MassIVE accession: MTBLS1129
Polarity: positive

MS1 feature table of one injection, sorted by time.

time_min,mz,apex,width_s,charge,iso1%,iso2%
7.22,427.256,5.9e3,3,-,-,-
7.23,471.916,1.4e4,2,-,-,-
7.23,470.691,1.4e4,3,-,-,-
7.23,282.143,9.1e3,5,-,-,-
7.23,592.467,8.6e3,10,-,-,-
7.23,706.591,7.4e3,3,-,-,-
7.23,155.010,6.0e3,12,-,-,-
7.23,425.302,5.8e3,3,-,-,-
7.23,703.840,5.6e3,4,-,-,-
7.24,261.646,1.0e4,5,-,-,-
7.24,534.301,9.9e3,5,-,-,-
7.24,966.543,5.5e3,5,-,-,-
7.24,441.779,1.1e4,3,2,53,-
7.25,530.357,3.1e4,4,1,23,-
7.25,283.137,7.7e3,5,1,26,-
7.25,482.418,3.8e4,3,1,22,4
7.25,209.120,1.5e4,3,2,24,-
7.26,287.236,9.7e3,4,1,22,-
7.26,565.264,5.8e3,8,-,-,-
7.26,401.266,2.0e4,3,1,24,-
7.26,183.042,9.6e3,14,-,-,-
7.26,274.673,5.5e3,5,-,-,-
7.27,485.110,9.6e3,3,1,39,29
7.27,741.532,7.9e3,8,-,-,-
7.27,342.308,7.7e3,12,-,-,-
7.27,445.119,7.0e3,3,1,45,-
7.27,282.277,5.3e3,3,-,-,-
7.27,780.546,2.8e4,8,1,40,-
7.27,282.635,2.0e4,5,-,-,-
7.27,564.261,2.0e4,8,-,-,-
7.27,251.120,9.7e3,6,2,29,-
7.27,867.539,9.4e3,4,1,43,-
7.27,804.546,7.8e3,8,1,34,-
7.27,625.396,6.9e3,2,-,-,-
7.27,299.258,5.6e3,5,-,-,-
7.27,754.531,5.4e3,8,1,36,-
7.28,808.578,4.1e4,8,1,39,-
7.28,317.177,3.0e4,3,-,-,-
7.28,832.577,2.5e4,8,1,44,-
7.28,197.173,1.8e4,48,-,-,-
7.28,501.229,1.5e4,11,-,-,-
7.28,496.338,8.9e3,5,1,17,-
7.28,354.294,7.1e3,13,-,-,-
7.28,243.210,6.6e3,5,-,-,-
7.28,538.380,6.0e3,3,1,27,-
7.28,560.371,5.0e3,3,-,-,-
7.28,341.305,3.6e4,12,-,-,-
7.28,317.181,3.0e4,2,1,17,-
7.28,261.223,1.7e4,3,1,18,-
7.28,798.536,6.5e3,7,-,-,-
7.28,526.549,6.0e3,6,-,-,-
7.28,582.232,5.8e3,12,-,-,-
7.28,752.520,5.2e3,12,1,32,-
7.29,508.305,3.8e4,7,-,-,-
7.29,335.153,2.1e4,4,1,22,-
7.29,486.267,1.3e4,13,-,-,-
7.29,301.201,7.6e3,3,1,33,-
7.29,337.144,6.6e3,2,1,26,-
7.29,225.911,5.6e3,17,-,-,-
7.29,265.653,1.2e4,4,2,35,-
7.29,478.329,7.6e3,11,1,25,-
7.29,609.368,7.1e3,3,-,-,-
7.30,487.254,8.8e3,3,-,-,-
7.30,609.375,7.1e3,3,-,-,-
7.30,340.393,5.7e3,3,-,-,-
7.30,427.305,5.3e3,2,-,-,-
7.30,751.411,8.7e3,3,-,-,-
7.30,530.298,6.6e3,3,-,-,-
7.30,570.275,6.0e3,18,-,-,-
7.31,429.781,1.2e4,3,2,46,-
7.31,125.087,7.9e3,4,-,-,-
7.31,492.744,6.1e3,3,-,-,-
7.31,482.320,5.9e3,6,-,-,-
7.31,320.331,8.1e3,4,1,25,-
7.31,534.373,7.1e3,5,-,-,-
7.32,442.786,1.5e4,3,2,45,-
7.32,281.247,6.1e3,2,-,-,-
7.32,671.454,5.2e3,4,-,-,-
7.32,319.195,2.4e4,4,1,20,-
7.32,189.131,1.8e4,4,2,34,-
7.32,551.394,1.4e4,3,2,72,-
7.32,393.231,1.2e4,4,1,22,-
7.32,417.239,8.1e3,18,-,-,-
7.32,383.248,7.6e3,2,2,48,-
7.32,384.383,7.4e3,3,1,26,-
7.32,207.106,7.0e3,4,-,-,-
7.33,206.107,1.6e4,4,-,-,-
7.33,423.259,1.6e4,4,1,27,-
7.33,366.267,1.6e4,3,2,67,-
7.33,548.404,1.3e4,5,2,52,-
7.33,265.250,1.1e4,4,-,-,-
7.33,459.772,1.1e4,3,2,69,-
7.33,411.204,9.4e3,4,-,-,-
7.33,539.158,6.2e3,4,1,49,-
7.33,456.227,1.3e4,4,1,23,-
7.33,536.405,9.6e3,3,-,-,-
7.33,576.905,6.0e3,3,-,-,-
7.34,427.284,3.1e4,3,1,24,-
7.34,399.263,8.6e3,3,-,-,-
7.34,399.770,6.7e3,25,-,-,-
7.34,669.412,5.9e3,7,-,-,-
7.35,222.129,5.9e3,4,-,-,-
7.36,133.064,5.3e3,64,-,-,-
7.37,326.305,2.8e4,4,1,23,-
7.37,348.287,5.5e3,3,-,-,-
7.38,299.258,7.4e3,4,1,25,-
7.38,225.914,5.7e3,7,-,-,-
7.38,217.104,6.5e3,3,-,-,-
7.38,428.333,5.7e3,4,-,-,-
7.39,217.107,6.9e3,5,-,-,-
7.39,184.986,8.1e3,15,-,-,-
7.40,261.130,5.6e3,3,-,-,-
7.40,496.339,1.6e4,4,-,-,-
7.40,751.391,9.0e3,2,1,46,21
7.40,354.288,5.4e3,5,-,-,-
7.42,265.650,8.9e3,3,-,-,-
7.42,536.308,8.8e3,3,-,-,-
7.42,371.768,7.2e3,10,-,-,-
7.42,492.567,2.3e4,3,1,6,-
7.42,538.389,1.5e4,3,-,-,-
7.42,369.186,1.2e4,3,1,21,-
7.42,320.331,6.5e3,4,1,25,-
7.42,487.252,5.4e3,3,-,-,-
7.43,552.329,1.5e4,14,-,-,-
7.43,308.190,1.1e4,3,1,18,-
7.43,326.161,1.0e4,3,-,-,-
7.43,333.238,6.3e3,3,1,26,-
7.43,560.370,8.9e3,4,1,33,-
7.45,507.245,1.4e4,4,-,-,-
7.45,435.181,8.4e3,4,1,27,-
7.45,766.566,5.9e3,4,-,-,-
7.45,723.425,5.4e3,2,-,-,-
7.46,351.219,2.4e4,3,1,31,14
7.46,329.574,1.8e4,2,1,13,-
7.46,383.166,1.1e4,3,1,25,-
7.46,259.170,6.8e3,3,-,-,-
7.46,215.180,6.1e3,1,-,-,-
7.46,247.167,5.9e3,3,-,-,-
7.46,717.413,5.7e3,3,1,46,-
7.46,725.826,5.1e3,3,-,-,-
7.46,518.360,3.8e4,4,1,24,7
7.46,293.226,1.7e4,3,1,25,-
7.46,666.476,6.6e3,8,1,40,-
7.46,540.337,6.3e3,3,1,21,-
7.46,269.227,6.2e3,4,-,-,-
7.46,115.055,5.9e3,3,-,-,-
7.46,128.062,5.0e3,3,-,-,-
7.47,540.341,6.5e3,11,-,-,-
7.47,502.327,1.1e4,5,1,25,-
7.47,522.356,5.1e3,10,-,-,-
7.48,146.981,5.8e3,59,-,-,-
7.49,234.040,8.5e3,15,-,-,-
7.49,123.093,5.9e3,12,-,-,-
7.49,679.416,7.4e3,3,1,39,-
7.49,217.107,6.6e3,4,-,-,-
7.49,149.083,5.2e3,15,-,-,-
7.49,251.237,5.2e3,4,-,-,-
7.50,144.983,1.2e4,52,-,-,-
7.50,325.273,9.0e3,4,1,33,-
7.50,199.188,8.3e3,65,-,-,-
7.51,310.309,9.3e3,5,-,-,-
7.51,280.096,8.3e3,26,-,-,-
7.51,167.989,6.1e3,54,-,-,-
7.51,343.287,3.4e4,11,-,-,-
7.51,256.263,2.2e4,5,1,17,-
7.52,381.299,2.0e4,3,1,22,-
7.52,403.283,1.2e4,2,1,22,-
7.52,427.291,1.0e4,2,-,-,-
7.52,725.827,5.2e3,2,-,-,-
7.53,255.229,2.7e4,2,-,-,-
7.53,334.203,1.9e4,3,1,18,-
7.53,293.177,1.6e4,3,1,16,-
7.53,299.193,8.4e3,2,-,-,-
7.53,378.296,6.3e3,9,-,-,-
7.53,828.540,5.8e3,3,-,-,-
7.54,318.226,1.7e4,3,1,30,18
7.54,149.130,8.0e3,4,-,-,-
7.54,484.438,5.8e3,2,-,-,-
7.54,582.367,6.2e3,20,-,-,-
7.55,735.670,2.6e4,2,-,-,-
7.55,753.360,1.0e4,3,1,40,-
7.55,529.251,9.3e3,3,-,-,-
7.56,455.179,4.0e4,3,1,24,-
7.56,368.197,3.2e4,3,2,45,-
7.56,714.743,2.7e4,2,1,11,-
7.56,377.183,2.3e4,2,2,44,-
7.56,473.412,2.3e4,2,-,-,-
7.56,159.074,2.2e4,3,-,-,-
7.56,325.137,1.1e4,3,1,18,-
7.56,378.179,1.1e4,2,2,43,-
7.56,360.209,8.7e3,2,2,61,-
7.56,804.398,1.8e4,3,1,44,11
7.56,378.186,1.0e4,3,-,-,-
7.56,703.446,7.6e3,3,1,33,-
7.56,787.404,5.5e3,3,1,51,-
7.56,726.177,5.5e3,2,-,-,-
7.56,721.554,5.1e3,2,-,-,-
7.57,757.375,9.8e3,4,1,38,-
7.57,633.520,8.0e3,4,1,40,-
7.57,777.377,6.2e3,3,-,-,-
7.58,259.166,3.2e4,3,1,19,-
7.58,327.215,3.1e4,4,1,35,-
7.58,507.243,2.0e4,6,-,-,-
7.58,717.678,2.0e4,2,-,-,-
7.58,245.224,1.8e4,3,-,-,-
7.58,128.061,1.5e4,3,-,-,-
7.58,115.052,1.4e4,3,-,-,-
7.58,605.548,1.3e4,14,-,-,-
7.58,614.452,1.2e4,4,1,38,18
7.58,510.445,8.2e3,3,1,35,-
7.58,688.387,8.0e3,3,-,-,-
7.58,189.124,7.5e3,3,-,-,-
7.58,603.532,7.5e3,7,1,38,-
7.58,755.372,7.0e3,3,1,45,-
7.58,739.395,6.5e3,3,-,-,-
7.58,133.099,6.1e3,2,-,-,-
7.58,157.098,5.1e3,3,-,-,-
7.58,733.381,3.4e4,3,1,44,-
7.58,118.064,3.2e4,15,-,-,-
7.58,207.136,2.6e4,3,1,16,-
7.58,203.177,1.5e4,3,1,17,-
7.58,223.167,1.3e4,3,-,-,-
7.58,249.181,1.1e4,2,-,-,-
7.58,131.084,1.1e4,3,-,-,-
7.58,185.130,1.1e4,3,-,-,-
7.58,171.115,1.0e4,3,-,-,-
7.58,135.114,1.0e4,6,-,-,-
7.58,121.099,9.1e3,4,-,-,-
7.58,175.147,9.0e3,3,-,-,-
7.58,209.151,8.5e3,3,-,-,-
7.58,191.177,8.0e3,4,-,-,-
7.58,461.201,7.8e3,2,-,-,-
7.58,346.272,7.7e3,3,-,-,-
7.58,193.121,7.6e3,3,-,-,-
7.58,163.146,7.4e3,6,-,-,-
7.58,145.099,6.9e3,3,-,-,-
7.58,147.115,6.8e3,3,-,-,-
7.58,117.067,6.7e3,3,-,-,-
7.58,105.068,6.7e3,4,-,-,-
7.58,129.067,6.5e3,3,-,-,-
7.58,137.130,6.4e3,4,-,-,-
7.58,151.146,6.4e3,4,-,-,-
7.58,609.489,6.1e3,2,-,-,-
7.58,167.105,5.7e3,4,-,-,-
7.59,759.570,3.5e4,34,-,-,-
7.59,788.610,3.3e4,34,-,-,-
7.59,359.164,2.6e4,4,1,21,-
7.59,669.415,1.9e4,6,1,39,-
7.59,805.552,1.9e4,4,-,-,-
7.59,782.851,1.7e4,3,-,-,-
7.59,687.387,1.7e4,4,1,46,52
7.59,752.531,1.5e4,5,-,-,-
7.59,364.161,1.2e4,4,-,-,-
7.59,627.533,1.1e4,11,1,43,-
7.59,177.161,1.1e4,3,-,-,-
7.59,675.436,9.8e3,4,1,49,-
7.59,411.179,7.9e3,5,-,-,-
7.59,670.416,7.0e3,6,-,-,-
7.59,751.555,6.6e3,5,-,-,-
7.59,119.083,6.1e3,3,-,-,-
7.59,577.518,5.9e3,7,1,44,-
7.59,271.279,5.6e3,2,-,-,-
7.59,173.130,5.1e3,3,-,-,-
7.59,502.326,2.8e4,3,1,20,10
7.59,762.588,2.8e4,33,-,-,-
7.59,725.827,1.9e4,3,-,-,-
7.59,703.844,1.9e4,5,1,11,-
7.59,706.586,1.7e4,39,-,-,-
7.59,592.468,1.5e4,10,1,33,-
7.59,828.553,1.4e4,3,-,-,-
7.59,675.429,1.0e4,4,1,48,-
7.59,793.547,1.0e4,6,-,-,-
7.59,755.537,9.4e3,3,-,-,-
7.59,91.053,7.0e3,4,-,-,-
7.59,161.094,6.4e3,2,-,-,-
7.59,583.377,5.3e3,3,-,-,-
7.59,770.613,5.2e3,6,-,-,-
7.59,606.555,5.2e3,10,-,-,-
7.60,732.551,1.4e4,32,-,-,-
7.60,417.197,8.3e3,3,-,-,-
7.60,731.598,6.5e3,4,-,-,-
7.60,689.558,5.1e3,10,1,51,-
7.60,282.277,3.6e4,5,-,-,-
7.60,279.089,1.8e4,3,-,-,-
7.62,425.286,1.7e4,4,1,23,-
7.65,387.181,3.3e4,3,1,23,40
7.65,369.208,2.7e4,3,1,21,-
7.65,123.090,5.6e3,9,-,-,-
7.66,385.180,7.0e3,2,-,-,-
7.66,247.167,6.7e3,2,-,-,-
7.66,626.390,5.1e3,4,-,-,-
7.67,506.359,2.4e4,3,1,27,-
7.67,443.212,1.1e4,2,-,-,-
7.67,437.192,1.0e4,8,-,-,-
7.67,546.484,7.9e3,5,1,48,-
7.67,544.374,6.7e3,7,-,-,-
7.67,689.400,6.1e3,3,1,44,-
7.67,709.496,5.2e3,7,-,-,-
7.67,343.286,3.9e4,10,2,46,-
7.67,816.582,1.6e4,3,1,36,-
7.67,848.543,1.3e4,4,1,41,-
7.67,789.627,1.2e4,38,-,-,-
7.67,574.385,6.4e3,3,-,-,-
7.67,528.339,6.4e3,3,-,-,-
7.67,773.619,5.6e3,3,-,-,-
7.67,757.388,5.2e3,3,-,-,-
7.68,184.072,3.0e4,46,-,-,-
7.68,175.146,2.3e4,3,1,14,-
7.68,207.173,1.5e4,3,-,-,-
7.68,751.561,1.5e4,3,-,-,-
7.68,790.562,1.5e4,3,1,25,55
7.68,133.099,1.3e4,3,-,-,-
7.68,639.388,1.2e4,4,-,-,-
7.68,729.584,1.2e4,4,-,-,-
7.68,824.538,1.1e4,4,-,-,-
7.68,858.593,1.1e4,3,1,48,-
7.68,726.041,9.7e3,3,-,-,-
7.68,465.232,8.7e3,3,-,-,-
7.68,259.239,8.3e3,2,-,-,-
7.68,773.506,7.5e3,4,-,-,-
7.68,900.566,7.5e3,4,1,51,-
7.68,427.303,7.4e3,66,-,-,-
7.68,542.489,5.9e3,4,-,-,-
7.68,502.498,5.3e3,11,-,-,-
7.68,628.530,5.3e3,9,-,-,-
7.68,369.345,5.1e3,2,-,-,-
7.68,666.482,3.8e4,3,1,32,13
7.68,319.192,3.8e4,3,1,17,-
7.68,507.244,3.6e4,3,1,22,-
7.68,794.591,3.6e4,4,1,33,38
7.68,752.526,2.8e4,4,-,-,-
7.68,746.600,2.2e4,37,1,38,-
7.68,161.130,2.1e4,3,-,-,-
7.68,614.451,2.1e4,3,1,30,14
7.68,793.542,2.0e4,4,-,-,-
7.68,798.539,1.9e4,5,-,-,-
7.68,189.162,1.8e4,3,-,-,-
7.68,393.198,1.6e4,4,1,18,-
7.68,723.501,1.6e4,3,-,-,-
7.68,147.115,1.6e4,3,-,-,-
7.68,193.157,1.5e4,3,-,-,-
7.68,149.131,1.5e4,4,-,-,-
7.68,836.610,1.5e4,4,-,-,-
7.68,163.146,1.3e4,3,-,-,-
7.68,179.141,1.2e4,4,-,-,-
7.68,829.540,1.2e4,4,-,-,-
7.68,263.530,1.2e4,2,-,-,-
7.68,344.241,1.1e4,3,-,-,-
7.68,221.224,1.1e4,4,-,-,-
7.68,135.115,1.0e4,4,-,-,-
7.68,119.083,9.8e3,3,-,-,-
7.68,711.539,9.6e3,3,1,26,-
7.68,854.558,9.3e3,4,1,41,-
7.68,105.068,9.3e3,3,-,-,-
7.68,165.126,8.5e3,3,-,-,-
7.68,744.599,8.3e3,8,1,43,-
7.68,91.053,7.7e3,3,-,-,-
7.68,303.219,7.4e3,4,-,-,-
7.68,808.867,7.2e3,3,-,-,-
7.68,109.100,7.1e3,4,-,-,-
7.68,603.533,6.9e3,10,1,37,-
7.68,748.523,6.6e3,18,-,-,-
7.68,395.348,6.3e3,3,-,-,-
7.68,577.517,6.2e3,4,1,40,-
7.68,731.600,6.2e3,31,-,-,-
7.68,709.370,6.0e3,3,-,-,-
7.68,721.466,5.8e3,2,-,-,-
7.68,95.084,5.5e3,4,-,-,-
7.68,123.115,5.5e3,2,-,-,-
7.68,363.286,5.5e3,3,-,-,-
7.68,561.487,5.4e3,2,-,-,-
7.68,151.109,5.1e3,3,-,-,-
7.68,799.519,5.1e3,5,1,44,-
7.68,167.141,5.0e3,4,-,-,-
7.69,850.552,3.6e4,4,1,41,13
7.69,778.534,3.6e4,4,1,32,-
7.69,335.164,3.0e4,4,1,22,-
7.69,766.568,2.9e4,4,1,33,-
7.69,741.535,2.8e4,4,-,-,-
7.69,742.535,2.6e4,4,1,31,-
7.69,511.278,1.9e4,5,1,26,-
7.69,361.233,1.9e4,49,-,-,-
7.69,830.562,1.7e4,3,1,27,-
7.69,818.595,1.5e4,4,1,40,-
7.69,750.538,1.4e4,21,-,-,-
7.69,707.374,1.4e4,3,-,-,-
7.69,876.569,1.2e4,4,1,43,-
7.69,536.369,1.1e4,2,-,-,-
7.69,772.615,1.1e4,11,-,-,-
7.69,740.558,1.1e4,4,-,-,-
7.69,471.284,1.0e4,5,-,-,-
7.69,341.157,8.8e3,5,-,-,-
7.69,856.573,8.7e3,3,-,-,-
7.69,360.220,8.6e3,3,-,-,-
7.69,303.213,6.8e3,4,-,-,-
7.69,641.381,6.4e3,4,-,-,-
7.69,558.351,6.0e3,3,-,-,-
7.69,941.608,6.0e3,3,-,-,-
7.69,413.265,2.1e4,21,1,26,-
7.69,533.261,2.0e4,3,-,-,-
